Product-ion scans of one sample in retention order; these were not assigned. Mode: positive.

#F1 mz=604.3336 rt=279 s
m/z;I(rel)
133.087;7
144.073;6
601.318;7
601.820;14
604.332;100

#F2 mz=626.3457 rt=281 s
m/z;I(rel)
133.085;6
144.078;4
177.109;4
188.103;4
254.149;3
623.334;4
626.344;100

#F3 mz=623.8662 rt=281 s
m/z;I(rel)
133.086;100
144.077;69
166.090;67
188.106;53
222.146;51

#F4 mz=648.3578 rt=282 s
m/z;I(rel)
133.086;10
166.091;7
177.110;6
188.107;5
648.357;100

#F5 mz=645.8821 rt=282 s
m/z;I(rel)
144.079;56
177.115;100
221.137;28

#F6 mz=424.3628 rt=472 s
m/z;I(rel)
307.264;13
322.310;100
323.313;32
324.321;3

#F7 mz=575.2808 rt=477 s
m/z;I(rel)
455.336;8
456.350;4
575.281;100

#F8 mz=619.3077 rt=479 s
m/z;I(rel)
499.360;7
500.360;4
539.350;2
619.307;100

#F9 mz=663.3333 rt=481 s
m/z;I(rel)
339.155;2
543.388;6
561.397;2
563.408;1
583.372;1
661.380;1
663.333;100

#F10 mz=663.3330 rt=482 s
m/z;I(rel)
543.383;5
661.417;3
663.335;100

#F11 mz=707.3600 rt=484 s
m/z;I(rel)
587.408;3
605.420;3
606.431;4
607.422;3
707.359;100

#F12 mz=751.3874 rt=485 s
m/z;I(rel)
649.449;4
650.450;4
652.454;3
749.382;5
751.388;100

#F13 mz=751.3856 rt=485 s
m/z;I(rel)
283.259;4
649.442;4
650.450;4
651.460;10
751.386;100

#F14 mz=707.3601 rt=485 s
m/z;I(rel)
587.408;4
707.360;100

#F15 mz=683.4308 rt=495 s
m/z;I(rel)
683.432;100

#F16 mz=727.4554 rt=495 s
m/z;I(rel)
133.088;3
727.456;100

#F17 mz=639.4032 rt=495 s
m/z;I(rel)
639.406;100

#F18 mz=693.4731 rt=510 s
m/z;I(rel)
693.474;100

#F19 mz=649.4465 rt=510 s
m/z;I(rel)
133.088;1
649.447;100

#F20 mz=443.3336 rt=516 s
m/z;I(rel)
283.264;5
323.292;12
340.321;8
385.181;7
443.332;100

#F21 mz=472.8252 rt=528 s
m/z;I(rel)
133.087;5
142.938;12
177.113;10
311.291;14
333.185;5
377.210;5
391.272;7
471.231;100

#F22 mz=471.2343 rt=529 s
m/z;I(rel)
133.087;7
142.939;17
311.293;11
391.281;6
437.236;5
471.235;100

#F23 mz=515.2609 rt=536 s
m/z;I(rel)
133.088;6
142.938;11
239.148;9
515.261;100

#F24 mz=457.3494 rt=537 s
m/z;I(rel)
337.311;11
338.314;8
457.347;100

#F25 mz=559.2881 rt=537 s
m/z;I(rel)
142.936;5
439.340;9
479.329;7
559.286;100

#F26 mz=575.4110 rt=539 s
m/z;I(rel)
479.393;2
575.409;100

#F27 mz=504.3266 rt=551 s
m/z;I(rel)
133.085;5
144.077;6
177.116;5
333.186;6
501.803;5
504.325;100

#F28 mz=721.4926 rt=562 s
m/z;I(rel)
177.115;4
283.262;25
284.267;8
329.230;3
377.210;3
721.503;100

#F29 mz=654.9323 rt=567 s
m/z;I(rel)
133.086;10
144.078;8
166.092;10
177.114;15
283.264;100
284.267;25
333.190;6
377.215;7
421.242;6
651.431;7

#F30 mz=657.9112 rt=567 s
m/z;I(rel)
133.085;18
144.076;8
188.102;8
283.263;70
284.265;28
285.275;11
657.907;100

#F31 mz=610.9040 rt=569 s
m/z;I(rel)
133.089;5
144.076;4
166.087;7
177.112;11
188.102;4
269.247;3
283.262;100
284.266;26
285.269;5
608.391;4

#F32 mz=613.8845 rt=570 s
m/z;I(rel)
283.260;56
284.267;32
421.236;7
613.885;100

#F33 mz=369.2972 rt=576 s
m/z;I(rel)
106.087;10
311.294;7
354.374;4
369.297;100

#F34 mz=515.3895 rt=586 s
m/z;I(rel)
258.167;3
515.391;100

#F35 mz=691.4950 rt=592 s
m/z;I(rel)
691.397;2
691.493;100

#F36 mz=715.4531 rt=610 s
m/z;I(rel)
133.085;6
166.089;7
177.113;8
188.106;5
309.280;5
311.294;63
312.298;19
421.239;5
617.458;5
715.453;100

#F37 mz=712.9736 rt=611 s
m/z;I(rel)
133.086;13
144.078;14
166.091;10
175.092;5
177.110;9
210.119;5
221.138;6
311.294;100
312.299;27
313.296;10

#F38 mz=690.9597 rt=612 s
m/z;I(rel)
133.086;5
144.077;7
166.093;5
177.112;7
188.104;5
232.127;4
311.294;100
312.298;20
313.295;4
377.213;5

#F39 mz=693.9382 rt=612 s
m/z;I(rel)
133.087;4
144.080;5
166.091;4
188.103;3
311.294;51
312.298;20
693.939;100

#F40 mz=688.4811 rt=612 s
m/z;I(rel)
133.086;10
144.079;7
166.091;4
177.112;6
188.107;4
311.293;100
312.296;20
313.296;6
527.372;6

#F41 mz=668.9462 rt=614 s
m/z;I(rel)
133.086;5
144.078;5
166.088;3
177.111;5
311.293;100
312.296;30
313.298;6
377.210;5
421.250;3

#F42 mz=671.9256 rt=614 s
m/z;I(rel)
133.087;7
144.078;6
177.112;4
210.118;4
311.293;55
312.295;29
313.297;7
671.925;100

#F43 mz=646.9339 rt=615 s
m/z;I(rel)
133.088;6
144.077;5
166.089;5
177.115;9
311.294;100
312.297;23
313.299;7
333.189;4
465.257;3
513.336;4

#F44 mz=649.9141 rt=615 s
m/z;I(rel)
133.091;6
144.077;11
166.092;6
311.294;65
312.298;22
333.183;4
649.913;100

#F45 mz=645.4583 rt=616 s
m/z;I(rel)
133.086;9
144.076;4
166.092;3
175.096;3
177.114;8
188.106;4
311.294;100
312.298;20
313.291;4
377.212;4

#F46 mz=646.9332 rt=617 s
m/z;I(rel)
133.085;13
144.078;5
166.090;5
177.114;15
311.293;100
312.298;18
313.290;5
377.223;6

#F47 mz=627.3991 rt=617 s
m/z;I(rel)
133.084;8
166.090;4
177.114;10
188.104;4
311.293;81
312.297;26
333.188;5
377.211;4
421.232;8
627.398;100

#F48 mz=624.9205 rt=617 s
m/z;I(rel)
133.088;3
144.079;4
166.091;5
177.112;5
309.282;4
311.295;100
312.297;27
313.294;3
333.182;4
421.235;4

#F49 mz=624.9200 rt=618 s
m/z;I(rel)
133.086;9
144.077;5
166.089;6
177.111;7
309.186;4
311.293;100
312.294;22
377.206;6
421.240;6

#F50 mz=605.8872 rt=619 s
m/z;I(rel)
133.088;8
177.114;6
311.292;81
312.296;26
313.299;9
603.449;5
605.887;100

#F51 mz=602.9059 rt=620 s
m/z;I(rel)
102.069;4
133.087;5
144.078;4
166.093;4
177.113;10
178.115;4
311.293;100
312.295;23
313.297;5
377.211;6

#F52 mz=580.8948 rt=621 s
m/z;I(rel)
133.087;9
283.265;8
311.294;100
312.297;31
313.300;6
377.212;5
421.237;6

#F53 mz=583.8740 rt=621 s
m/z;I(rel)
177.108;6
255.233;10
283.260;9
311.293;62
312.298;20
583.872;100

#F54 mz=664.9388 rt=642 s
m/z;I(rel)
133.090;8
144.076;8
166.095;8
177.114;9
309.276;14
664.936;100

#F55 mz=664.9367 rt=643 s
m/z;I(rel)
133.088;8
144.079;8
166.091;8
421.241;10
664.938;100

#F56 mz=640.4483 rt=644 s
m/z;I(rel)
133.088;96
144.080;100
166.093;44
177.114;71
188.104;54
221.141;43
377.214;53

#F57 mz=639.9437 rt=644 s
m/z;I(rel)
133.088;67
144.076;75
166.090;26
177.112;100
210.115;32
283.265;38
333.193;31
377.220;29
378.207;26
421.240;35

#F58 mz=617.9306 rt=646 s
m/z;I(rel)
133.087;52
144.077;51
166.087;21
177.114;80
188.103;15
210.117;23
333.188;21
377.214;32
614.343;18
615.442;100

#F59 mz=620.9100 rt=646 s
m/z;I(rel)
133.087;5
144.078;6
177.114;8
333.186;4
377.208;6
620.912;100

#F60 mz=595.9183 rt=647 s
m/z;I(rel)
133.086;100
144.077;63
155.102;25
166.088;25
177.112;82
188.105;54
333.190;23
377.215;31
419.226;25
469.348;26

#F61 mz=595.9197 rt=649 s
m/z;I(rel)
133.087;88
144.079;36
166.090;61
177.112;100
210.111;29
221.140;32
333.182;25
421.246;28

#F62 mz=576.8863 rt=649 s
m/z;I(rel)
144.077;8
221.140;6
576.885;100

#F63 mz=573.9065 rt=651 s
m/z;I(rel)
133.088;99
144.079;90
161.119;47
166.092;54
177.115;100
210.113;45
289.167;44
377.217;43
525.281;40
569.312;45

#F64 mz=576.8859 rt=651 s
m/z;I(rel)
133.084;9
144.081;8
166.088;7
177.112;8
576.885;100

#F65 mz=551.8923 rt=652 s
m/z;I(rel)
133.087;100
144.078;90
166.092;59
177.111;75
188.105;51
221.135;44
331.170;39
421.252;26
529.378;30

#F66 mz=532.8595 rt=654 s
m/z;I(rel)
133.087;7
144.076;8
166.093;7
177.113;10
377.217;6
421.238;9
525.286;11
532.859;100

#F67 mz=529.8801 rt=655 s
m/z;I(rel)
133.086;100
166.091;39
177.111;66
333.189;38
377.208;73
421.240;77
463.248;41
507.271;44
525.286;100
527.386;64

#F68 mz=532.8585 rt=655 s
m/z;I(rel)
144.077;10
166.093;9
377.223;8
532.858;100

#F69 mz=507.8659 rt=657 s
m/z;I(rel)
133.087;100
144.079;40
166.092;26
177.111;40
210.122;25
377.216;50
421.248;29
437.231;26
481.261;33
482.262;26

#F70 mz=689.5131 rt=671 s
m/z;I(rel)
689.512;100

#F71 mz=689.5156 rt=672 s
m/z;I(rel)
689.515;100

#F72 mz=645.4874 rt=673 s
m/z;I(rel)
645.490;100

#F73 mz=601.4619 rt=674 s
m/z;I(rel)
601.463;100

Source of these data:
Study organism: Homo sapiens
MS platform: maXis
Material: child mattress dust
Health: no asthma
Data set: Mattress Dust
Tags: asthma
